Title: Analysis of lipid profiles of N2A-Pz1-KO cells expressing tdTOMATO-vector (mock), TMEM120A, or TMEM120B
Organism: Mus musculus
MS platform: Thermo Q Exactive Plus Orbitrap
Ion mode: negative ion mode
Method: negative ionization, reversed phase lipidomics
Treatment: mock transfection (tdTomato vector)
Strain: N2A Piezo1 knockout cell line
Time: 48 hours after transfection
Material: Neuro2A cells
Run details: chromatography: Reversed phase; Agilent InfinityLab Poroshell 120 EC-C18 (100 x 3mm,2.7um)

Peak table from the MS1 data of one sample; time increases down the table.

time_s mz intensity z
1159 342.994 1.9e5 -
1159 286.039 1.3e5 -
1164 216.992 4.7e4 -
1165 239.129 6.8e4 -
1165 239.096 6.5e4 -
1166 338.239 1.4e5 -
1168 286.039 1.4e5 -
1171 345.969 8.6e4 -
1172 366.271 1.4e5 -
1172 407.187 1.0e5 -
1172 239.129 6.2e4 -
1172 405.010 6.0e4 -
1174 239.129 6.7e4 -
1183 239.129 6.6e4 -
1185 239.129 7.4e4 -
1186 419.239 2.1e5 -
1190 286.039 1.3e5 -
1191 239.129 8.0e4 -
1195 239.129 6.8e4 -
1195 347.051 3.3e5 -
1198 239.096 6.3e4 -
1199 286.039 1.4e5 1
1201 239.129 5.6e4 -
1202 239.129 6.9e4 -
1203 257.240 8.6e4 -
1205 344.991 7.1e4 -
1205 379.156 5.8e4 -
1205 239.129 6.9e4 -
1205 239.096 5.3e4 -
1207 288.010 2.1e5 -
1211 239.129 6.3e4 -
1219 452.016 1.4e5 -
1220 239.129 7.1e4 -
1221 396.146 5.7e4 -
1221 239.096 6.1e4 -
1226 239.129 8.1e4 -
1227 239.096 5.9e4 -
1231 487.013 5.2e4 -
1234 239.129 6.6e4 -
1236 239.129 7.2e4 -
1240 286.039 1.5e5 -
1241 318.950 6.1e4 -
1241 239.129 5.8e4 -
1244 239.096 5.3e4 -
1246 239.129 6.8e4 -
1246 705.922 5.2e4 -
1247 393.172 1.2e5 -
1248 239.095 5.3e4 -
1250 347.151 1.2e5 -
1252 239.129 7.0e4 -
1252 239.096 5.8e4 -
1254 344.092 7.9e4 -
1254 429.055 1.5e5 -
1255 432.029 5.7e4 -
1256 241.217 1.9e5 -
1256 262.988 5.7e4 -
1257 239.096 6.0e4 -
1259 219.007 6.2e4 -
1261 257.240 1.0e5 -
1263 509.286 7.3e4 -
1264 239.129 6.0e4 -
1267 257.240 8.5e4 -
1268 427.972 8.0e4 -
1268 392.975 5.6e4 -
1269 481.255 9.7e4 -
1269 239.129 7.0e4 -
1269 239.095 5.2e4 -
1271 370.013 1.7e5 -
1271 286.039 1.4e5 -
1271 420.242 5.2e4 -
1278 263.041 1.3e5 -
1278 239.129 6.3e4 -
1278 239.096 5.8e4 -
1279 286.039 1.5e5 -
1280 405.301 5.8e4 -
1283 286.039 1.5e5 -
1283 529.273 5.3e4 -
1283 341.912 4.8e4 -
1284 239.129 6.4e4 -
1284 204.000 5.9e4 -
1288 239.129 6.9e4 -
1289 345.044 1.1e5 -
1289 205.037 5.5e4 -
1290 509.975 5.4e4 -
1295 427.047 6.0e4 -
1296 348.055 7.0e4 -
1298 239.096 6.7e4 -
1299 239.129 6.9e4 -
1300 241.217 1.7e5 -
1301 257.240 9.5e4 -
1304 286.039 1.5e5 -
1304 239.129 6.0e4 -
1309 217.003 1.5e5 -
1310 283.953 5.9e4 -
1310 239.096 5.6e4 -
1311 593.060 5.6e4 -
1312 447.270 1.7e5 -
1314 511.057 8.7e4 -
1314 400.953 5.3e4 -
1315 257.240 7.5e4 -
